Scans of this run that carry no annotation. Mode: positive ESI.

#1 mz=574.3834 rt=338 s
574.383; 100
489.331; 66
390.263; 28
490.335; 20
391.267; 6
488.343; 5
491.339; 4
123.043; 3

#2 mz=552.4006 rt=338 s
322.276; 100
350.271; 44
84.082; 35
323.278; 22
351.272; 9
449.339; 5
123.080; 5

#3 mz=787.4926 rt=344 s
787.494; 100
549.297; 3
684.466; 2
123.043; 2
184.076; 2
137.058; 2
255.122; 1
181.084; 1
550.308; 1
251.130; 1
685.470; 1
253.107; 1
281.140; 1
253.139; 1
209.077; 1
123.080; 1
211.093; 1
312.160; 1
195.100; 1
209.050; 1
785.488; 1
237.107; 1

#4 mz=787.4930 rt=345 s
787.493; 100
549.303; 3
684.469; 2
184.074; 2
550.301; 1
123.042; 1
195.100; 1
209.081; 1
237.111; 1
255.119; 1
123.082; 1
685.462; 1
137.059; 1
181.082; 1
785.464; 1
712.459; 1
713.455; 1
443.226; 1
164.080; 1
455.228; 1

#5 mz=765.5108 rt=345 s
449.338; 100
534.392; 90
350.271; 86
322.275; 38
605.427; 29
450.340; 29
535.391; 24
351.274; 17
606.430; 16
690.480; 11
421.343; 10
323.279; 7
536.398; 7
451.348; 5
691.476; 4
422.351; 4
84.083; 4

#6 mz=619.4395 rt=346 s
619.441; 100
540.006; 31
477.988; 12
558.017; 9
388.249; 8
475.999; 6
393.970; 5
123.043; 5
455.991; 5
541.018; 4
413.982; 4
457.989; 3
255.118; 3
329.157; 3
313.167; 3
617.439; 3
195.102; 3
617.386; 3
209.077; 3
415.973; 3
137.059; 3
331.952; 2

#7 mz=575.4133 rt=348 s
575.414; 100
123.043; 12
137.060; 9
255.121; 7
197.081; 7
573.276; 7
237.112; 6
123.082; 6
329.161; 6
573.399; 5
223.095; 5
181.086; 5
95.089; 4
97.065; 4
139.071; 4
209.079; 4
123.115; 4
239.124; 4
111.084; 3
317.140; 3
165.102; 3
175.113; 3

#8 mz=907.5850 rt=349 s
534.391; 100
449.339; 64
350.270; 62
605.427; 50
450.338; 28
535.394; 28
255.125; 22
704.495; 21
209.084; 17
137.058; 17
606.430; 15
123.043; 15
322.275; 15
139.076; 14
181.081; 14
197.081; 12
237.108; 11
179.069; 11
253.146; 11
211.091; 10
193.087; 9
195.098; 9

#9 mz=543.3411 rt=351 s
407.243; 100
543.343; 70
408.247; 22
123.043; 11
411.306; 8
149.075; 7
181.084; 7
137.059; 7
334.278; 6
209.081; 6
523.354; 6
232.135; 6
237.113; 5
487.272; 4
528.477; 4

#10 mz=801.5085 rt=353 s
801.510; 100
476.300; 21
477.303; 4
698.484; 3
123.043; 3
137.058; 2
351.180; 2
345.150; 2
349.202; 2
563.316; 2
181.086; 2
474.287; 1
253.105; 1
195.099; 1
349.161; 1
139.076; 1
197.080; 1
726.483; 1
209.079; 1
347.183; 1
478.308; 1
351.153; 1

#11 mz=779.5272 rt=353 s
476.299; 100
350.271; 57
449.339; 56
534.390; 52
329.159; 27
477.304; 25
535.393; 22
322.276; 19
605.428; 17
450.343; 16
351.273; 11
184.076; 10
474.282; 10
323.147; 8
421.343; 8
325.162; 7
704.501; 7
123.043; 6
606.432; 6
705.502; 4
323.281; 4
475.285; 4

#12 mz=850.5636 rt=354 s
534.391; 100
449.339; 82
350.270; 51
605.428; 47
535.394; 33
704.496; 24
450.342; 20
606.430; 19
322.275; 17
351.274; 14
705.500; 11
421.344; 10
536.397; 4
323.281; 4

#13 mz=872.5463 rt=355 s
872.546; 100
801.511; 3
802.511; 2
634.355; 2
209.080; 1
123.043; 1
385.185; 1
253.102; 1
409.312; 1
267.124; 1
197.081; 1
255.122; 1
223.097; 1
195.100; 1
459.222; 1
397.180; 1
123.082; 1
325.167; 1
698.491; 1
307.115; 1
327.152; 1
635.364; 1

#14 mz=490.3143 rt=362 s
490.314; 100
487.358; 32
488.376; 31
488.302; 20
434.250; 18
209.078; 15
123.042; 10
181.084; 9
223.097; 8
283.116; 7
138.065; 6
237.110; 6
279.119; 6
197.081; 5
253.141; 5
447.272; 5
135.084; 5
137.057; 5
101.061; 5
449.296; 5
432.232; 5
139.080; 5

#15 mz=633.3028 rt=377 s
371.075; 100
325.069; 85
633.304; 37
372.078; 20
353.064; 19
326.072; 16
294.050; 14

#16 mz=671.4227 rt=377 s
671.424; 100
360.215; 63
407.241; 61
361.221; 15
408.247; 13
123.043; 12
313.164; 8
181.086; 8
311.148; 7
195.100; 7
341.155; 7
137.058; 7
209.081; 6
197.078; 6
369.186; 6
295.153; 5
351.176; 5
255.121; 5
183.064; 4
267.122; 4
362.219; 4
367.171; 4

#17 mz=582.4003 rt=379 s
232.134; 100
276.124; 84
230.119; 76
322.130; 49
304.119; 38
204.140; 30
294.136; 29
169.051; 21
248.129; 20
202.124; 17
302.102; 13
277.126; 12
233.137; 12
258.115; 12
323.136; 11
260.129; 11
278.139; 11
203.108; 11
231.122; 10
136.077; 8
378.193; 7
305.122; 7

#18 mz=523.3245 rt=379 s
521.310; 100
523.321; 19
465.248; 13

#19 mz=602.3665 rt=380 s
602.367; 100
546.305; 11
547.307; 4
548.320; 3
353.176; 2
549.321; 2
209.081; 2
251.112; 2
123.042; 1
428.241; 1
502.314; 1
472.231; 1
279.104; 1
255.122; 1
329.161; 1
137.058; 1
490.242; 1
181.084; 1
197.079; 1
267.122; 1
195.096; 1
279.157; 1

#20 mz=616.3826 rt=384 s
616.383; 100
560.321; 9
562.336; 7
561.323; 3
563.338; 2
123.042; 2
181.086; 1
313.164; 1
137.059; 1
295.152; 1
311.151; 1
329.155; 1
246.151; 1
195.102; 1
237.111; 1
255.120; 1
197.081; 1
345.173; 1
504.254; 1
239.127; 1
290.142; 1
123.082; 1

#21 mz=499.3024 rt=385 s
123.043; 100
181.086; 77
195.100; 50
253.107; 48
237.111; 46
209.081; 40
179.071; 39
295.151; 38
255.120; 35
137.059; 33
325.167; 29
121.064; 28
369.187; 28
253.142; 26
139.075; 25
177.092; 24
193.084; 23
235.134; 23
283.119; 22
124.050; 22
309.168; 21
179.103; 20

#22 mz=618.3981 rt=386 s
618.399; 100
616.382; 83
540.005; 22
329.158; 11
562.336; 10
123.044; 10
181.085; 10
560.320; 8
477.988; 8
197.080; 8
295.096; 8
558.019; 7
137.058; 7
615.457; 7
369.170; 7
237.112; 6
313.160; 6
255.118; 6
209.080; 6
415.973; 6
267.105; 6
179.107; 5

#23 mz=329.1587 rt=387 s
272.071; 100
299.056; 57
257.045; 27
284.032; 22
229.051; 20
287.092; 19
228.042; 17
273.074; 17
271.064; 16
243.066; 15
244.074; 13
201.056; 13
255.069; 10
300.057; 9
329.163; 8
255.121; 8
183.064; 7
123.043; 6
123.082; 6
197.079; 6
230.054; 6
227.071; 6

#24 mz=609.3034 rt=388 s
371.075; 100
325.070; 81
609.306; 29
372.081; 26
123.042; 23
326.069; 17
294.050; 16
353.068; 16
137.058; 13
209.077; 11
237.114; 10
607.379; 9
181.085; 9
293.139; 8
329.160; 8
197.079; 8
295.153; 8
179.069; 6
365.158; 6
183.064; 6
606.370; 6
255.119; 6

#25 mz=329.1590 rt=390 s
272.068; 100
299.059; 49
255.121; 32
257.044; 27
229.050; 24
273.074; 21
183.063; 19
329.159; 17
287.093; 17
284.029; 17
123.083; 17
197.080; 16
243.067; 16
137.058; 15
244.076; 14
137.096; 13
256.077; 9
121.102; 9
271.065; 9
123.043; 9
228.043; 8
255.065; 8

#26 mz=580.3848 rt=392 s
580.385; 100
404.245; 33
302.177; 24
478.316; 22
362.234; 16
330.171; 14
348.183; 13
376.249; 9
524.325; 9
202.124; 8
405.249; 7
479.318; 6
303.178; 6
422.253; 5
228.103; 5
276.196; 5
246.114; 4
304.189; 4
274.108; 4
308.185; 4
525.322; 4
363.235; 3

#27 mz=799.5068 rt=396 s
799.507; 100
407.240; 26
488.297; 20
663.408; 14
279.158; 10
489.304; 7
408.245; 6
664.409; 5
123.043; 4
151.074; 3
219.124; 3
137.059; 3
280.163; 2
209.078; 2
193.086; 2
360.216; 2
381.189; 2
797.492; 2
385.185; 2
266.148; 2
743.443; 2
235.132; 2

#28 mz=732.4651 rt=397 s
732.465; 100
730.450; 8
676.402; 4
677.406; 2
602.327; 1
674.392; 1

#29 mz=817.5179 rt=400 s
817.518; 100
123.042; 4
197.079; 3
761.453; 3
181.086; 2
137.061; 2
237.113; 2
329.158; 2
399.197; 2
255.124; 2
253.103; 1
397.187; 1
645.418; 1
425.217; 1
163.077; 1
558.384; 1
179.105; 1
471.223; 1
732.464; 1
341.158; 1
762.462; 1
209.079; 1

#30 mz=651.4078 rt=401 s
651.407; 100
649.392; 40
595.347; 6
593.330; 3
279.157; 3
596.352; 3
223.098; 2

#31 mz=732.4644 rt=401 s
732.465; 100
730.451; 93
674.388; 7
676.399; 5

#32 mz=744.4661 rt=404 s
744.466; 100
688.403; 6
690.419; 4
689.407; 2
123.042; 2
137.058; 1
197.080; 1
691.425; 1
385.181; 1
181.086; 1
195.101; 1
209.078; 1
632.342; 1
397.189; 1
381.191; 1
614.331; 1
369.187; 1
329.160; 1
223.093; 1
616.351; 1
255.122; 1
306.281; 1

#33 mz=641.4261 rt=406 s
317.140; 100
307.083; 86
233.083; 83
261.077; 81
279.087; 77
263.092; 75
289.144; 67
219.066; 63
215.072; 54
235.098; 41
275.129; 40
335.151; 36
187.076; 35
391.214; 34
243.067; 32
325.094; 32
639.383; 31
217.086; 27
289.073; 24
318.144; 24
363.218; 20
308.086; 19

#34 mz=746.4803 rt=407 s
744.465; 100
746.480; 66
123.042; 9
663.412; 9
685.476; 8
255.121; 7
137.059; 7
197.079; 6
385.184; 6
193.085; 5
295.156; 5
267.120; 4
329.161; 4

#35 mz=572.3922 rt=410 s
572.393; 100
123.042; 37
181.086; 30
237.109; 24
248.127; 24
137.057; 24
255.122; 23
329.156; 23
512.372; 22
197.081; 20
266.138; 19
460.264; 18
195.099; 16
209.079; 16
202.123; 13
183.063; 13
251.123; 13
280.264; 13
295.153; 13
253.104; 12
193.086; 12
139.073; 12

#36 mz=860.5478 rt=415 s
860.548; 100
858.534; 14
804.487; 3
181.085; 1
123.042; 1
209.080; 1
805.485; 1
295.154; 1
255.121; 1
137.058; 1
164.083; 1
269.136; 1
499.247; 1
385.185; 1
441.212; 1
253.104; 1
351.186; 1

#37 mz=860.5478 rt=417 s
860.549; 100
858.533; 11
804.487; 3
805.488; 1

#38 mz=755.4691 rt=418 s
755.469; 100
123.042; 5
699.405; 3
753.457; 3
267.120; 3
223.094; 3
137.058; 3
255.120; 3
329.150; 2
385.188; 2
209.082; 2
237.112; 2
197.078; 2
195.101; 2
251.125; 2
700.419; 2
325.160; 2
431.202; 2
425.215; 2
369.186; 2
211.097; 2
181.082; 2

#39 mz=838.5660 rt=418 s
402.156; 100
448.160; 56
384.144; 55
458.219; 51
356.149; 37
514.281; 33
420.167; 31
338.140; 26
374.163; 26
403.159; 22
459.222; 21
385.149; 21
430.151; 19
504.223; 19
440.208; 19
515.288; 16
449.168; 15
532.297; 14
412.214; 14
328.157; 13
310.147; 13
430.223; 12

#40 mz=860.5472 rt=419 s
860.547; 100
858.532; 51
804.485; 3

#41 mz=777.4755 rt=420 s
777.475; 100
723.426; 13
774.511; 8
123.043; 7
721.412; 7
775.515; 5
137.058; 5
724.430; 5
255.121; 4
181.087; 4
197.078; 3
722.415; 3
193.083; 3
209.079; 3
397.187; 3
195.101; 3
399.197; 3
207.099; 2
459.219; 2
295.116; 2
223.095; 2
211.098; 2

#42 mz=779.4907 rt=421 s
779.490; 100
777.476; 63
723.424; 4
721.413; 4

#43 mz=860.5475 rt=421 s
860.547; 100
858.532; 12
471.238; 5
527.302; 5
415.178; 3
253.107; 2
804.487; 2
123.041; 2
255.122; 2
181.086; 2
311.146; 2
267.119; 1
295.154; 1
137.058; 1
197.081; 1
195.099; 1
193.083; 1
563.231; 1
237.109; 1
675.354; 1
369.189; 1
805.487; 1

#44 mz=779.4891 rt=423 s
779.490; 100
777.474; 39
723.425; 4
721.410; 3

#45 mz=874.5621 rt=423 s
874.562; 100
872.547; 81

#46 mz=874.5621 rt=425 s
874.563; 100
872.549; 84

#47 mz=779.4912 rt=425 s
779.491; 100
777.477; 14
723.430; 4
255.122; 3
197.080; 2
209.079; 2
123.042; 2
387.198; 2
195.100; 2
251.127; 2
267.122; 2
724.431; 2
181.085; 2
403.194; 1
329.160; 1
776.517; 1
322.164; 1
137.058; 1
193.084; 1
649.357; 1
381.190; 1
237.113; 1

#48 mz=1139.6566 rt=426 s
1139.656; 100
791.492; 24
690.474; 11
792.494; 9
255.125; 8
793.499; 8
755.474; 7
779.496; 6
756.470; 5
605.432; 5
1137.575; 5
1126.641; 4
535.398; 4
704.494; 4
449.337; 4
705.491; 4
606.427; 4
1047.632; 4
649.316; 4
753.415; 4
472.224; 3
1041.612; 3

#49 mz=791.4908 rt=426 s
791.491; 100
735.429; 5
736.431; 2
661.355; 1

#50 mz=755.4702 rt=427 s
755.469; 100
699.405; 3
209.079; 3
753.453; 3
237.112; 2
255.120; 2
184.075; 2
700.413; 2
123.042; 2
329.160; 2
311.150; 2
193.084; 2
195.101; 2
267.117; 1
381.190; 1
425.214; 1
269.139; 1
341.159; 1
397.184; 1
211.095; 1
367.178; 1
256.127; 1

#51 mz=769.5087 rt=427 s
333.098; 100
379.105; 68
389.162; 65
351.110; 63
315.088; 62
445.223; 61
287.092; 38
371.151; 34
435.168; 28
343.155; 25
269.081; 24
767.473; 21
361.091; 21
463.232; 19
305.103; 18
334.099; 17
317.104; 17
390.164; 16
289.107; 16
407.172; 15
316.092; 15
123.043; 14

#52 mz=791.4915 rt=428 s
791.491; 100
735.429; 5
736.432; 2
661.357; 1
788.523; 1
737.438; 1

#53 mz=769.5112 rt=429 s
269.082; 100
417.229; 59
343.157; 57
445.224; 36
371.151; 30
519.295; 28
241.089; 27
491.301; 25
418.233; 23
315.161; 23
287.093; 21
270.088; 19
361.169; 18
315.086; 16
389.162; 14
209.080; 13
767.471; 13
333.098; 12
379.104; 12
389.234; 12
344.156; 11
195.099; 10

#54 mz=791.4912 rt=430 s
791.491; 100
735.429; 5
736.430; 2
661.355; 1

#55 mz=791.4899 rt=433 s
791.491; 100
123.043; 10
387.198; 7
255.123; 6
195.102; 6
137.058; 5
197.085; 5
457.238; 5
413.179; 4
788.549; 4
397.183; 4
295.154; 4
307.155; 4
179.069; 4
237.108; 4
443.223; 4
325.161; 4
209.081; 4
341.157; 4
329.160; 4
427.230; 3
385.182; 3

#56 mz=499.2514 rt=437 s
123.042; 100
255.120; 54
181.085; 53
137.059; 49
237.111; 48
239.089; 42
499.247; 36
309.169; 30
179.105; 30
193.086; 28
209.079; 28
183.063; 25
195.102; 25
235.131; 24
253.109; 24
497.276; 24
267.120; 22
177.088; 22
309.133; 21
253.140; 21
251.126; 21
497.245; 20

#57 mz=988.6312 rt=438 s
988.632; 100
986.616; 21
932.565; 1

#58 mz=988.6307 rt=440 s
988.634; 100
986.618; 21
137.057; 3
237.111; 3
123.042; 3
209.083; 2
253.108; 2
511.257; 2
223.096; 2
195.101; 2
251.128; 2
165.090; 2
255.120; 2
932.572; 2
557.292; 1
533.254; 1
193.085; 1
197.079; 1
295.152; 1
513.270; 1
250.118; 1
325.157; 1

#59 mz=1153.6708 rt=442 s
1153.673; 100
209.077; 1
271.117; 1
1152.116; 1
425.213; 1
533.258; 1
341.158; 1
641.305; 1
269.138; 1

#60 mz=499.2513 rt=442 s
123.043; 100
181.085; 96
237.111; 71
209.080; 58
295.154; 46
255.121; 44
235.131; 43
121.064; 37
251.126; 36
193.086; 35
137.059; 34
223.093; 34
253.104; 33
369.191; 32
179.107; 29
195.101; 28
177.089; 27
164.080; 27
221.118; 27
267.122; 27
309.131; 26
197.078; 26

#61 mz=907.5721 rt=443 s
907.572; 100
905.557; 23
123.043; 2
851.506; 2
137.059; 2
255.123; 1
209.081; 1
181.083; 1
852.524; 1
179.067; 1
269.138; 1
397.182; 1
253.108; 1
849.492; 1

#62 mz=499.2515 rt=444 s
123.043; 100
181.084; 66
237.111; 53
255.122; 44
137.058; 43
195.101; 42
197.078; 39
179.068; 35
193.084; 34
235.131; 33
295.151; 29
121.061; 27
223.096; 26
253.106; 26
309.171; 25
251.128; 24
253.140; 22
267.119; 20
497.271; 18
209.079; 16
179.106; 16
293.132; 15

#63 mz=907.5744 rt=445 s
907.574; 100
905.561; 5
851.518; 3
123.042; 2
137.059; 1
209.081; 1
852.511; 1
267.124; 1
223.095; 1
329.157; 1
195.101; 1
197.079; 1
477.228; 1
235.137; 1
341.160; 1
251.126; 1
399.195; 1
517.268; 1
225.073; 1
459.223; 1
485.235; 1
181.088; 1

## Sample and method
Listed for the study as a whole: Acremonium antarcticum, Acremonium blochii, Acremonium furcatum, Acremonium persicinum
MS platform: impact HD
Preparation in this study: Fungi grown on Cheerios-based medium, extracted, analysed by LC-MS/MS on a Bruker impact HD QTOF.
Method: LC-MS/MS, Bruker impact HD
Medium: Cheerios-based medium
Data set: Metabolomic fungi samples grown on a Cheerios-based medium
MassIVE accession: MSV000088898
